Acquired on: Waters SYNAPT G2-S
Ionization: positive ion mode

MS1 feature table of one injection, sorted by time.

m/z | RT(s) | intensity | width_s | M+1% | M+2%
201.125 | 207 | 6.6e2 | 7 | - | -
177.127 | 207 | 6.2e2 | 4 | - | -
235.169 | 207 | 6.1e2 | 8 | - | -
173.097 | 207 | 6.1e2 | 11 | - | -
100.076 | 207 | 5.9e2 | 9 | - | -
223.075 | 207 | 5.9e2 | 6 | - | -
164.107 | 207 | 5.8e2 | 8 | - | -
225.123 | 207 | 5.8e2 | 11 | - | -
153.066 | 207 | 5.7e2 | 12 | - | -
135.080 | 207 | 5.6e2 | 6 | - | -
176.071 | 207 | 5.1e2 | 11 | - | -
188.105 | 207 | 4.9e2 | 9 | - | -
125.059 | 207 | 4.8e2 | 5 | - | -
179.082 | 207 | 4.8e2 | 11 | - | -
167.081 | 207 | 4.3e2 | 8 | - | -
129.055 | 208 | 2.1e3 | 7 | - | -
189.125 | 208 | 2.1e3 | 8 | - | -
243.134 | 208 | 2.0e3 | 8 | - | -
231.134 | 208 | 2.0e3 | 5 | - | -
210.112 | 208 | 2.0e3 | 5 | - | -
269.149 | 208 | 1.8e3 | 5 | - | -
199.108 | 208 | 1.7e3 | 4 | - | -
183.043 | 208 | 1.7e3 | 4 | - | -
350.123 | 208 | 1.6e3 | 6 | - | -
135.117 | 208 | 1.6e3 | 4 | - | -
195.138 | 208 | 1.6e3 | 6 | - | -
163.039 | 208 | 1.5e3 | 5 | - | -
156.102 | 208 | 1.5e3 | 8 | - | -
366.117 | 208 | 1.4e3 | 7 | - | -
433.127 | 208 | 1.3e3 | 8 | - | -
213.123 | 208 | 1.2e3 | 7 | - | -
166.097 | 208 | 1.2e3 | 5 | - | -
417.118 | 208 | 1.2e3 | 8 | 34 | -
152.057 | 208 | 1.1e3 | 21 | - | -
192.032 | 208 | 1.1e3 | 6 | - | -
175.148 | 208 | 1.0e3 | 8 | - | -
261.144 | 208 | 1.0e3 | 5 | - | -
235.133 | 208 | 1.0e3 | 7 | - | -
146.060 | 208 | 1.0e3 | 17 | - | -
173.132 | 208 | 9.9e2 | 9 | - | -
125.096 | 208 | 9.8e2 | 9 | - | -
149.060 | 208 | 9.4e2 | 8 | - | -
179.107 | 208 | 9.4e2 | 5 | - | -
450.137 | 208 | 9.0e2 | 6 | - | -
168.065 | 208 | 8.7e2 | 7 | - | -
177.091 | 208 | 8.6e2 | 5 | - | -
205.122 | 208 | 8.3e2 | 7 | - | -
165.091 | 208 | 8.1e2 | 6 | - | -
151.075 | 208 | 7.5e2 | 10 | - | -
281.150 | 208 | 7.3e2 | 4 | - | -
133.065 | 208 | 6.6e2 | 11 | - | -
147.080 | 208 | 6.6e2 | 8 | - | -
140.038 | 208 | 6.1e2 | 7 | - | -
152.035 | 208 | 5.7e2 | 6 | - | -
209.092 | 208 | 5.6e2 | 8 | - | -
221.154 | 208 | 5.6e2 | 10 | - | -
207.065 | 208 | 5.5e2 | 6 | - | -
183.114 | 208 | 5.3e2 | 7 | - | -
312.155 | 208 | 5.3e2 | 8 | - | -
490.169 | 208 | 5.2e2 | 5 | - | -
141.055 | 208 | 5.0e2 | 4 | - | -
190.051 | 208 | 4.9e2 | 4 | - | -
298.089 | 208 | 4.7e2 | 7 | - | -
207.102 | 208 | 4.5e2 | 7 | - | -
167.107 | 208 | 4.4e2 | 11 | - | -
169.098 | 208 | 4.4e2 | 7 | - | -
302.104 | 208 | 4.2e2 | 5 | - | -
193.123 | 208 | 4.1e2 | 10 | - | -
132.081 | 208 | 4.1e2 | 9 | - | -
511.053 | 209 | 2.1e3 | 5 | - | -
153.138 | 209 | 2.0e3 | 6 | - | -
501.189 | 209 | 2.0e3 | 5 | - | -
238.144 | 209 | 1.9e3 | 5 | - | -
121.101 | 209 | 1.8e3 | 6 | - | -
310.128 | 209 | 1.8e3 | 5 | - | -
163.111 | 209 | 1.8e3 | 6 | - | -
202.053 | 209 | 1.8e3 | 6 | - | -
154.050 | 209 | 1.8e3 | 8 | - | -
209.129 | 209 | 1.8e3 | 5 | - | -
156.065 | 209 | 1.7e3 | 6 | - | -
283.139 | 209 | 1.6e3 | 7 | - | -
175.108 | 209 | 1.6e3 | 7 | - | -
156.033 | 209 | 1.5e3 | 5 | - | -
210.043 | 209 | 1.5e3 | 8 | - | -
138.022 | 209 | 1.5e3 | 6 | - | -
133.102 | 209 | 1.4e3 | 8 | - | -
138.092 | 209 | 1.4e3 | 6 | - | -
151.078 | 209 | 1.4e3 | 11 | - | -
147.117 | 209 | 1.3e3 | 7 | - | -
223.133 | 209 | 1.2e3 | 5 | - | -
124.076 | 209 | 1.0e3 | 8 | - | -
158.081 | 209 | 1.0e3 | 7 | - | -
228.052 | 209 | 1.0e3 | 6 | - | -
289.070 | 209 | 9.9e2 | 7 | - | -
193.049 | 209 | 9.8e2 | 6 | - | -
259.165 | 209 | 9.8e2 | 5 | - | -
287.159 | 209 | 9.8e2 | 6 | - | -
245.150 | 209 | 9.4e2 | 12 | - | -
105.070 | 209 | 9.0e2 | 7 | - | -
107.086 | 209 | 8.7e2 | 7 | - | -
